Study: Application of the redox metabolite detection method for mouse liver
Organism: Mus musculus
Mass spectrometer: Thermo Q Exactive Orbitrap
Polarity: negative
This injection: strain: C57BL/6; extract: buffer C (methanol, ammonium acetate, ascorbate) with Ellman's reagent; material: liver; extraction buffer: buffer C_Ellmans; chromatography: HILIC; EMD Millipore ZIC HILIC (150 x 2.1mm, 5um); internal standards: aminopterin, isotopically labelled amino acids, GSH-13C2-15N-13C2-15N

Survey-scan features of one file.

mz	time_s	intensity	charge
207.015	653	4.8e6	1
422.027	653	2.0e6	-
89.025	653	6.6e5	-
394.966	655	1.8e7	1
306.986	655	1.4e6	1
135.971	655	7.4e5	-
391.033	655	7.4e5	1
257.982	655	6.2e5	-
394.966	659	4.1e7	1
175.025	659	2.4e7	1
153.997	659	5.0e6	-
306.986	659	3.6e6	1
257.982	659	2.7e6	1
565.049	659	1.9e6	1
503.055	659	1.7e6	1
286.060	659	1.2e6	-
171.007	659	1.1e6	-
124.007	659	1.1e6	-
364.992	659	7.9e5	1
152.989	659	6.5e5	-
304.061	659	6.4e5	-
790.942	659	6.1e5	1
169.992	659	5.7e5	-
332.063	659	5.4e5	-
346.056	659	5.3e5	1
362.051	670	3.1e6	1
96.970	675	9.6e5	-
135.971	675	6.2e5	-
259.022	677	4.0e6	1
157.124	681	6.6e5	-
89.024	681	5.6e5	-
143.108	683	7.8e5	-
91.022	690	8.9e5	-
94.981	692	2.2e6	-
306.986	699	1.7e6	1
257.982	699	1.1e6	1
364.992	699	7.8e5	-
503.055	699	6.7e5	1
88.988	701	6.4e5	-
135.971	703	6.0e5	-
394.966	704	2.7e7	1
306.986	704	1.8e6	1
364.992	704	7.1e5	1
503.055	704	6.6e5	1
175.025	705	1.4e7	1
257.982	705	1.2e6	1
332.063	705	6.8e5	1
91.022	707	9.0e5	-
96.960	710	1.1e6	-
611.148	710	6.4e5	1
351.058	710	6.0e5	1
106.996	714	1.2e6	-
281.249	718	1.2e6	1
279.233	718	6.5e5	1
197.995	720	1.2e6	-
108.004	720	1.1e6	-
197.974	720	7.9e5	-
91.022	723	9.8e5	-
394.966	724	6.6e6	-
396.961	724	5.4e5	-
122.991	725	2.0e6	1
458.903	725	7.9e5	-
198.986	727	8.7e5	-
143.108	727	7.7e5	-
107.991	727	5.7e5	-
152.989	729	4.6e6	-
108.004	729	1.5e6	1
197.977	729	1.4e6	-
110.991	729	8.2e5	1
219.969	729	8.1e5	-
197.987	731	1.8e8	1
153.997	731	2.4e7	1
151.994	731	1.3e6	1
106.996	734	3.1e6	1
123.999	734	2.5e6	-
197.996	734	1.4e6	-
394.966	736	8.7e6	1
91.022	736	9.6e5	-
306.986	736	6.4e5	1
197.997	738	1.0e6	-
89.024	742	5.2e5	-
394.965	754	5.7e6	1
91.022	755	8.8e5	-
394.966	769	2.0e7	1
306.986	769	1.4e6	1
257.982	769	7.9e5	1
91.022	782	8.9e5	-
94.981	790	1.9e6	-
172.958	790	5.2e5	-
91.022	808	8.4e5	-
394.966	825	5.1e6	1
91.022	830	8.6e5	-
394.966	836	1.4e7	1
306.986	836	1.0e6	1
135.971	836	5.4e5	-
394.966	844	2.1e7	1
306.985	844	1.6e6	1
257.982	844	7.2e5	1
145.098	844	6.6e5	1
394.966	850	9.1e7	1
